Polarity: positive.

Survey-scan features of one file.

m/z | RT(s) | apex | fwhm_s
631.565 | 1066 | 7.4e1 | 4
524.506 | 1066 | 7.0e1 | 2
534.489 | 1066 | 6.4e1 | 4
551.516 | 1066 | 6.3e1 | 6
718.681 | 1066 | 4.8e1 | 5
598.596 | 1066 | 4.6e1 | 6
573.488 | 1066 | 3.6e1 | 4
530.455 | 1066 | 2.3e1 | 4
483.451 | 1066 | 2.1e1 | 5
1006.737 | 1066 | 2.0e1 | 3
326.870 | 1066 | 2.0e1 | 3
579.538 | 1066 | 8.3e1 | 8
692.682 | 1066 | 7.5e1 | 7
265.956 | 1066 | 7.1e1 | 4
617.560 | 1066 | 6.5e1 | 11
629.555 | 1066 | 6.2e1 | 12
563.520 | 1066 | 6.1e1 | 3
615.534 | 1066 | 5.6e1 | 12
520.468 | 1066 | 5.1e1 | 6
694.472 | 1066 | 3.8e1 | 5
907.763 | 1066 | 3.4e1 | 6
743.685 | 1066 | 2.6e1 | 4
450.388 | 1066 | 1.5e1 | 4
657.590 | 1067 | 6.1e1 | 3
157.080 | 1067 | 4.2e1 | 3
685.610 | 1067 | 3.4e1 | 3
645.590 | 1067 | 7.2e1 | 4
649.626 | 1067 | 6.6e1 | 4
673.621 | 1067 | 6.1e1 | 4
539.517 | 1067 | 4.9e1 | 6
682.605 | 1068 | 4.2e1 | 3
484.799 | 1069 | 5.5e1 | 3
566.700 | 1069 | 4.2e1 | 3
304.884 | 1069 | 7.7e1 | 3
373.787 | 1069 | 4.8e1 | 3
107.958 | 1069 | 4.5e1 | 2
245.873 | 1070 | 5.1e1 | 4
183.959 | 1070 | 5.1e1 | 3
139.919 | 1070 | 4.7e1 | 2
137.965 | 1070 | 6.7e1 | 4
389.793 | 1070 | 2.7e1 | 4
169.974 | 1071 | 7.9e1 | 12
165.981 | 1071 | 7.3e1 | 5
124.955 | 1071 | 3.6e1 | 7
286.875 | 1071 | 3.9e1 | 4
156.967 | 1072 | 4.9e1 | 2
328.884 | 1072 | 2.6e1 | 4
217.854 | 1072 | 2.1e1 | 5
109.018 | 1072 | 1.9e1 | 7
239.884 | 1072 | 6.2e1 | 5
253.899 | 1072 | 3.3e1 | 4
239.880 | 1073 | 6.3e1 | 5
358.805 | 1073 | 4.7e1 | 5
353.826 | 1073 | 2.8e1 | 4
174.950 | 1073 | 5.4e1 | 2
595.629 | 1073 | 1.4e1 | 6
160.950 | 1074 | 4.1e1 | 4
294.855 | 1074 | 3.5e1 | 4
112.954 | 1074 | 6.4e1 | 19
320.868 | 1075 | 6.1e1 | 4
126.961 | 1075 | 3.3e1 | 5
246.861 | 1075 | 5.2e1 | 9
110.517 | 1075 | 4.5e1 | 14
159.962 | 1076 | 6.7e1 | 13
147.965 | 1076 | 6.7e1 | 14
143.960 | 1076 | 4.6e1 | 5
152.995 | 1076 | 1.9e1 | 5
171.989 | 1077 | 5.6e1 | 7
309.836 | 1077 | 4.3e1 | 4
350.860 | 1077 | 3.1e1 | 9
136.457 | 1077 | 1.7e1 | 2
127.451 | 1077 | 1.6e1 | 4
338.836 | 1077 | 7.7e1 | 15
142.960 | 1077 | 6.5e1 | 8
457.745 | 1077 | 1.9e1 | 5
145.977 | 1077 | 1.4e1 | 6
385.820 | 1078 | 7.9e1 | 3
310.841 | 1078 | 4.8e1 | 7
443.779 | 1078 | 1.9e1 | 4
468.760 | 1078 | 1.8e1 | 3
414.736 | 1078 | 5.2e1 | 6
144.980 | 1078 | 4.2e1 | 12
156.964 | 1078 | 4.0e1 | 8
249.381 | 1078 | 3.6e1 | 5
500.741 | 1078 | 2.0e1 | 5
109.015 | 1078 | 1.7e1 | 5
210.919 | 1079 | 6.1e1 | 9
171.987 | 1079 | 6.0e1 | 6
165.441 | 1079 | 5.0e1 | 4
185.955 | 1079 | 4.9e1 | 10
133.970 | 1079 | 2.8e1 | 4
652.633 | 1079 | 2.4e1 | 5
236.940 | 1079 | 4.5e1 | 4
287.884 | 1079 | 3.2e1 | 7
133.967 | 1079 | 2.9e1 | 11
307.841 | 1079 | 2.0e1 | 6
351.868 | 1079 | 1.7e1 | 5
191.925 | 1080 | 1.6e1 | 5
146.976 | 1080 | 2.8e1 | 9
114.964 | 1081 | 7.8e1 | 22
112.957 | 1081 | 5.0e1 | 6
503.759 | 1081 | 1.9e1 | 5
103.956 | 1081 | 1.9e1 | 8
134.475 | 1081 | 1.7e1 | 4
334.864 | 1082 | 7.3e1 | 16
275.882 | 1082 | 4.6e1 | 10
309.839 | 1082 | 2.5e1 | 4
304.881 | 1082 | 2.3e1 | 5
131.968 | 1082 | 2.1e1 | 9
335.855 | 1082 | 1.7e1 | 6
307.853 | 1082 | 1.7e1 | 3
293.841 | 1083 | 5.6e1 | 9
112.013 | 1083 | 2.5e1 | 4
126.961 | 1083 | 1.9e1 | 5
490.725 | 1083 | 1.6e1 | 9
184.969 | 1083 | 1.6e1 | 3
171.991 | 1083 | 5.4e1 | 5
165.444 | 1083 | 5.3e1 | 3
145.926 | 1083 | 4.4e1 | 9
185.912 | 1083 | 2.4e1 | 4
451.791 | 1083 | 1.6e1 | 4
142.959 | 1084 | 7.1e1 | 25
246.856 | 1084 | 6.1e1 | 3
414.739 | 1084 | 4.9e1 | 12
363.782 | 1084 | 2.6e1 | 5
223.910 | 1084 | 2.0e1 | 7
140.957 | 1084 | 2.1e1 | 3
134.470 | 1084 | 1.6e1 | 5
578.643 | 1084 | 1.6e1 | 4
100.507 | 1085 | 1.8e1 | 6
408.771 | 1085 | 3.2e1 | 6
293.838 | 1086 | 5.4e1 | 14
310.846 | 1086 | 4.6e1 | 3
263.859 | 1086 | 2.6e1 | 4
291.846 | 1086 | 1.5e1 | 3
143.955 | 1086 | 4.2e1 | 9
191.922 | 1086 | 1.4e1 | 5
159.966 | 1087 | 6.6e1 | 11
287.884 | 1087 | 5.5e1 | 5
303.875 | 1087 | 3.2e1 | 4
146.977 | 1087 | 1.5e1 | 5
287.877 | 1087 | 5.0e1 | 7
223.901 | 1087 | 2.3e1 | 6
144.932 | 1087 | 1.8e1 | 13
156.965 | 1088 | 2.3e1 | 5
363.775 | 1088 | 2.3e1 | 4
112.012 | 1088 | 1.9e1 | 10
110.515 | 1088 | 1.8e1 | 6
144.928 | 1090 | 1.7e1 | 4
139.960 | 1092 | 4.8e1 | 15
287.889 | 1093 | 3.7e1 | 5
112.957 | 1093 | 3.2e1 | 5
386.816 | 1093 | 1.5e1 | 3
193.915 | 1093 | 7.6e1 | 14
234.945 | 1094 | 4.5e1 | 6
275.882 | 1094 | 1.9e1 | 5
131.970 | 1094 | 1.6e1 | 4
184.981 | 1094 | 1.5e1 | 3
117.958 | 1094 | 1.6e1 | 7
145.930 | 1095 | 4.4e1 | 6
236.937 | 1096 | 1.6e1 | 5
114.963 | 1096 | 4.5e1 | 15
156.966 | 1096 | 2.0e1 | 8
338.830 | 1098 | 3.8e1 | 4
145.923 | 1098 | 2.8e1 | 5
111.011 | 1098 | 1.9e1 | 6
111.968 | 1098 | 4.6e1 | 9
149.949 | 1100 | 1.7e1 | 3
143.958 | 1100 | 4.9e1 | 12
112.957 | 1100 | 1.6e1 | 9
193.919 | 1101 | 4.7e1 | 5
276.879 | 1101 | 1.5e1 | 6
234.943 | 1101 | 2.6e1 | 6
159.966 | 1103 | 3.8e1 | 9
408.779 | 1103 | 1.9e1 | 6
114.967 | 1105 | 3.2e1 | 6
145.927 | 1106 | 4.4e1 | 11
241.881 | 1107 | 1.6e1 | 3
112.954 | 1110 | 2.2e1 | 8
193.917 | 1111 | 3.7e1 | 7
143.955 | 1111 | 3.7e1 | 8
263.857 | 1111 | 2.0e1 | 5
186.952 | 1112 | 4.2e1 | 8
139.962 | 1112 | 3.3e1 | 8
107.947 | 1112 | 1.5e1 | 3
130.962 | 1113 | 6.0e1 | 5
154.963 | 1115 | 1.5e1 | 5
117.932 | 1116 | 3.3e1 | 18
130.963 | 1118 | 5.5e1 | 12
186.949 | 1118 | 3.7e1 | 6
135.943 | 1118 | 2.2e1 | 8
100.929 | 1118 | 1.6e1 | 8
142.954 | 1119 | 2.9e1 | 6
263.862 | 1120 | 1.7e1 | 8
182.971 | 1121 | 1.8e1 | 4
143.955 | 1122 | 3.6e1 | 10
163.938 | 1122 | 1.4e1 | 8
118.940 | 1122 | 4.7e1 | 19
186.951 | 1122 | 3.5e1 | 7
258.879 | 1123 | 2.8e1 | 9
145.928 | 1124 | 3.7e1 | 10
139.960 | 1124 | 2.8e1 | 10
100.933 | 1125 | 1.7e1 | 4
112.956 | 1126 | 1.5e1 | 3
107.947 | 1128 | 1.5e1 | 8
100.928 | 1130 | 2.1e1 | 3
142.955 | 1130 | 2.6e1 | 8
159.962 | 1131 | 1.9e1 | 8
118.939 | 1132 | 4.9e1 | 9
146.935 | 1132 | 2.4e1 | 8
145.927 | 1134 | 3.9e1 | 13
262.845 | 1135 | 1.4e1 | 7
117.936 | 1136 | 3.6e1 | 5
186.951 | 1136 | 3.5e1 | 9
143.958 | 1138 | 2.5e1 | 4
135.942 | 1138 | 2.4e1 | 8
139.959 | 1138 | 1.9e1 | 6
118.941 | 1140 | 4.2e1 | 13
163.934 | 1141 | 1.4e1 | 5
135.945 | 1142 | 2.8e1 | 11
143.955 | 1143 | 3.6e1 | 4
107.950 | 1144 | 1.6e1 | 16
100.932 | 1145 | 1.4e1 | 6
186.950 | 1145 | 3.1e1 | 6
145.929 | 1147 | 4.5e1 | 10
139.956 | 1148 | 1.5e1 | 3
186.951 | 1151 | 2.4e1 | 6
258.883 | 1151 | 1.6e1 | 8
128.950 | 1152 | 4.3e1 | 9
107.950 | 1153 | 2.1e1 | 12
117.932 | 1155 | 4.6e1 | 22
139.957 | 1156 | 1.6e1 | 6
158.957 | 1157 | 7.1e1 | 16
114.962 | 1158 | 1.5e1 | 5
146.936 | 1159 | 1.9e1 | 5
145.924 | 1159 | 3.0e1 | 3
163.938 | 1162 | 1.9e1 | 6
135.945 | 1164 | 2.4e1 | 4
